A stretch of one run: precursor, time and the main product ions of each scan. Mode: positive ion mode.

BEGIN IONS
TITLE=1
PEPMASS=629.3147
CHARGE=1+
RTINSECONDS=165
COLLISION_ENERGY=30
629.3162 100
69.9253 5
137.0597 1
585.2477 1
70.0368 1
411.1989 1
86.0965 1
END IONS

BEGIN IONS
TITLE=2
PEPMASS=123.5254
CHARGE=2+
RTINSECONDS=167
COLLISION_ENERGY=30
98.0200 100
112.0175 69
121.0227 67
177.0222 49
100.0243 45
89.0147 44
81.0699 37
79.0542 33
82.0137 33
107.0253 22
95.0854 21
142.0349 16
119.0184 15
101.0084 15
106.0731 14
67.0542 12
103.0121 12
56.9648 12
96.0444 9
118.0352 9
195.0332 9
109.5279 8
99.0280 8
132.5305 8
95.0494 8
80.0092 7
98.5216 7
90.0224 7
112.5192 7
159.0116 6
123.5255 6
178.0258 5
83.0147 5
106.0286 5
101.0254 5
121.5245 5
END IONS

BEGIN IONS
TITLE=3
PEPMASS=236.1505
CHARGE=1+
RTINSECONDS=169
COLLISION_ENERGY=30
236.1504 100
136.0617 73
137.0648 2
END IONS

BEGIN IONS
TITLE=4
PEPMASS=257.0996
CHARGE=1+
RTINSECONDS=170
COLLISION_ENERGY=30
257.0996 100
116.0706 2
86.0964 1
131.0495 1
70.0653 1
105.0334 1
239.1764 1
110.0604 1
136.0616 1
107.0494 1
72.0808 1
194.1173 1
144.1018 1
109.1010 1
84.0807 1
185.0254 1
95.0855 1
69.0700 1
155.1062 1
81.0699 1
END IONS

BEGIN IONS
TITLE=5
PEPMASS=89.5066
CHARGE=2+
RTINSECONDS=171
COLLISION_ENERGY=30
87.0040 100
77.9987 86
44.0495 69
72.0808 57
113.9637 28
42.0339 13
89.5067 13
88.0043 11
131.9742 9
98.5121 9
86.0063 5
79.0179 5
98.0141 5
72.0444 5
87.5057 5
85.0065 4
77.0013 4
94.0119 3
86.5056 3
68.9935 3
78.4999 3
96.0092 2
154.9901 2
70.0125 2
77.5002 2
73.0840 2
61.0073 1
115.9642 1
97.0093 1
78.9988 1
133.9744 1
57.4856 1
99.5120 1
82.9965 1
107.0190 1
END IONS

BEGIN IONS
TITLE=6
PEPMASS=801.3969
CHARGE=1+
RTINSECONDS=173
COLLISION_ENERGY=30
589.2800 100
84.0807 66
403.2011 53
339.2027 29
304.1326 21
801.4020 21
213.1233 20
525.2820 19
240.1343 18
561.2855 18
590.2830 17
375.2064 11
497.2900 11
481.2928 9
276.1375 9
311.2088 7
737.3992 6
545.2917 6
424.1974 5
193.1006 5
404.2043 5
311.1705 4
686.3326 4
399.2025 4
212.1394 4
340.2050 3
526.2874 3
562.2887 3
259.0748 3
116.0707 3
159.0916 3
212.1026 2
283.1765 2
498.2895 2
382.1746 2
195.0758 2
END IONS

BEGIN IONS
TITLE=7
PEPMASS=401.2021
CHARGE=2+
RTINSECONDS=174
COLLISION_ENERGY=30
213.1235 100
84.0807 72
403.2010 56
589.2802 52
116.0706 34
159.0917 31
339.2029 26
130.0654 23
304.1326 20
295.1431 19
590.2823 17
561.2838 17
384.1289 17
253.0384 16
240.1352 16
375.2066 15
214.1265 14
235.1318 13
249.1495 13
329.6726 13
281.1487 12
187.0870 11
525.2810 10
276.1380 10
235.0284 10
404.2053 9
481.2917 9
497.2903 9
130.0857 8
312.0991 8
203.0632 8
311.2101 8
295.6451 7
327.1236 7
202.0607 7
249.6493 7
END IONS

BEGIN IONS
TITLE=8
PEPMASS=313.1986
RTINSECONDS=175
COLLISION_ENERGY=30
313.1987 100
269.0896 47
181.0736 8
151.0753 5
227.0791 5
270.0929 4
189.0912 3
137.0598 2
120.0810 2
127.0000 2
295.0678 1
182.0770 1
210.0533 1
269.0608 1
169.0773 1
121.0647 1
132.0809 1
253.0386 1
140.0707 1
84.0807 1
252.1096 1
157.0644 1
86.0962 1
END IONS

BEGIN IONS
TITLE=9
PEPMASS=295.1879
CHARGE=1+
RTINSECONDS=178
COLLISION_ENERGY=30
295.1880 100
121.0648 2
150.0915 2
152.0565 2
277.1375 1
277.1783 1
225.1458 1
END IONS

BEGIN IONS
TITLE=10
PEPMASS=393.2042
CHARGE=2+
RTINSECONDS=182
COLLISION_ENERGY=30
132.0842 100
387.2063 50
213.1235 45
288.1378 37
573.2856 29
136.0619 24
159.0923 18
116.0706 17
84.0807 17
273.1489 16
130.0650 15
287.1464 12
86.0964 9
545.2909 9
201.1241 9
574.2888 8
388.2086 8
260.1430 7
376.2015 7
321.6752 6
289.1414 6
152.0573 6
273.6495 5
285.1225 5
133.0882 5
214.1264 5
199.1812 5
529.2969 4
344.1367 4
187.0870 4
120.0810 3
322.1765 3
360.2064 3
359.2125 3
287.6482 2
200.1402 2
END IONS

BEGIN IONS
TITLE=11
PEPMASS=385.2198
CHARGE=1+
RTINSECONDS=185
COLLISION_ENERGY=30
385.2199 100
201.0545 2
367.2141 1
243.1491 1
137.0595 1
339.2137 1
END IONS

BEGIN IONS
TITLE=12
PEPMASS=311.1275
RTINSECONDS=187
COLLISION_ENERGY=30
311.1306 100
151.0754 95
173.0598 58
147.0442 44
265.1222 37
280.1093 36
293.1167 27
195.0994 26
152.0568 15
279.1010 14
262.0986 12
296.1046 12
145.0648 10
81.0699 10
109.0647 9
164.0830 7
137.0597 7
161.0597 7
136.0517 7
261.0917 7
278.0934 6
251.1063 6
110.0682 5
292.1991 5
265.0871 5
234.1038 5
233.0960 5
281.1143 5
266.1271 5
123.0444 4
163.0755 4
82.0733 4
152.0794 4
294.1174 4
174.0633 4
267.1566 4
END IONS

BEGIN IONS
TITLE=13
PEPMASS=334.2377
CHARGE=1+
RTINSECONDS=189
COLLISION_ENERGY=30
334.2373 100
136.0618 1
291.1456 1
272.1977 1
274.2014 1
292.1483 1
290.2112 1
302.1251 1
END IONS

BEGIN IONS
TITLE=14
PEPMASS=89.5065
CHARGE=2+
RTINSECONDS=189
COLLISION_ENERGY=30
87.0041 100
44.0495 94
77.9988 82
72.0808 47
113.9638 32
42.0339 17
89.5068 16
98.5120 10
131.9741 8
88.0042 8
45.0336 7
72.0444 7
86.0064 5
98.0143 4
94.0118 4
154.9901 4
87.5055 4
110.0198 4
77.5002 4
68.9935 3
77.0012 3
96.0095 2
78.5000 2
97.0099 2
99.5123 2
107.0199 2
79.0179 2
78.9991 2
85.0062 2
111.9683 2
82.9966 2
86.5051 2
108.5278 1
46.0652 1
57.4855 1
66.4912 1
END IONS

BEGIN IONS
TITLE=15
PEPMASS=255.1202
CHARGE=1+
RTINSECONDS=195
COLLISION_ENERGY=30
255.1209 100
81.0697 6
107.0855 5
156.0765 5
219.1383 4
97.0648 4
93.0695 4
135.1168 4
95.0857 4
212.1644 4
159.1169 3
69.0700 3
67.0543 3
237.1530 3
177.1278 3
183.0239 3
133.1014 3
109.1013 3
165.0700 3
71.0492 3
121.1011 2
139.0751 2
79.0544 2
195.1386 2
149.1324 2
110.0713 2
201.0342 2
119.0857 2
99.0803 2
218.1266 2
121.0650 2
191.1432 2
83.0856 2
194.1548 2
145.1015 2
125.0600 2
END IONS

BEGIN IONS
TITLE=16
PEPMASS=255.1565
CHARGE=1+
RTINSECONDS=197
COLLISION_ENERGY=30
255.1567 100
95.0856 1
229.0609 1
81.0699 1
107.0858 1
97.0648 1
END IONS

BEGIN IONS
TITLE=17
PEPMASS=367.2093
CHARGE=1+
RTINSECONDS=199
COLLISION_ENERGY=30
367.2091 100
349.1983 2
END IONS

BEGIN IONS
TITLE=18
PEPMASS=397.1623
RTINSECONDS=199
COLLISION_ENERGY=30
293.1361 100
353.1564 38
249.1460 28
311.1467 19
379.2445 11
127.0002 10
210.1856 9
294.1392 9
268.1926 9
152.0566 7
367.1537 7
335.1462 6
137.0598 5
273.1144 4
291.1571 4
231.1391 3
188.0699 3
70.0652 3
275.1257 3
379.1552 3
353.2060 3
86.0602 3
312.1487 3
250.1514 3
120.0811 3
95.0858 3
135.1168 2
365.1937 2
354.1604 2
81.0698 2
END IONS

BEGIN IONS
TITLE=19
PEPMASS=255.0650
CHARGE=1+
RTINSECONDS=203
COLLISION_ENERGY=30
255.0652 100
255.1559 9
254.9948 1
255.1208 1
255.0091 1
END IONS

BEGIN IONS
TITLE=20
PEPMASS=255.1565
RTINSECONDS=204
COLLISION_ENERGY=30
255.0653 100
255.1559 7
254.9959 1
255.0090 1
END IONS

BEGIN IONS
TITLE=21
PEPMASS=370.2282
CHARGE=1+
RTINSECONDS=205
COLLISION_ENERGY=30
370.2281 100
335.1285 2
353.1383 2
151.0751 1
177.0539 1
175.0751 1
179.0709 1
322.1210 1
304.1101 1
323.1284 1
351.2162 1
END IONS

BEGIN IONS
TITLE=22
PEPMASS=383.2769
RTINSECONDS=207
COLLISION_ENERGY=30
383.2767 100
339.2072 2
337.1606 2
217.0497 2
188.0710 2
196.1706 2
365.1933 1
152.1430 1
355.1172 1
207.0996 1
182.0915 1
223.0945 1
323.0913 1
351.0867 1
352.0936 1
84.0808 1
340.0947 1
225.1462 1
81.0700 1
305.0802 1
END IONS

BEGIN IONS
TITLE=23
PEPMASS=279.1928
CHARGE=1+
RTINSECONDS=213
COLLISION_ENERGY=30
279.1930 100
279.1616 3
279.1238 2
279.2722 1
279.2571 1
END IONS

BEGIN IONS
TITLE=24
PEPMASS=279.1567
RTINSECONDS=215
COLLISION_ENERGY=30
279.1926 100
279.1572 12
279.1180 3
279.2710 1
END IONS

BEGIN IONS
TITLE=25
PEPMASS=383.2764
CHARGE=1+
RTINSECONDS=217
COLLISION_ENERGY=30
383.2776 100
353.2664 1
END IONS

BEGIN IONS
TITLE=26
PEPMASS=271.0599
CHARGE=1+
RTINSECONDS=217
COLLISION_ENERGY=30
271.0599 100
271.1371 1
270.9827 1
271.1214 1
271.0001 1
END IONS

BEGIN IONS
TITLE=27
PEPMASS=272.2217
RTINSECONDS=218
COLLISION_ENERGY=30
272.0634 100
271.0602 24
272.1404 1
271.9861 1
272.1254 1
272.0022 1
END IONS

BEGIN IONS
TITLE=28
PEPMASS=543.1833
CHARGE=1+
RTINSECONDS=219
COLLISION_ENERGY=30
543.1825 100
291.1959 1
86.0963 1
307.1143 1
211.1328 1
121.0642 1
81.0698 1
END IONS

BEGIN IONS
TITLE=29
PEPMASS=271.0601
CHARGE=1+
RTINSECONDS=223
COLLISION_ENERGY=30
271.0602 100
270.0847 2
270.9825 1
271.1372 1
271.2424 1
END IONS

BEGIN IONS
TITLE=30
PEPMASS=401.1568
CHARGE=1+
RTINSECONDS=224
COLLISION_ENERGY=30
401.1573 100
383.1475 4
END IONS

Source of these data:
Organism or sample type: Medicago sativa (alfalfa silage)
MS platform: Thermo Orbitrap Exploris 120
Material: alfalfa silage
Method: positive mode
Treatment: no inoculation (water spray control)
Run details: sample source: CK Silage; chromatography: Reversed phase; Phenomenex Kinetex HILIC (50 x 2.1 mm, 2.6 μm); factor: No inoculation
Title: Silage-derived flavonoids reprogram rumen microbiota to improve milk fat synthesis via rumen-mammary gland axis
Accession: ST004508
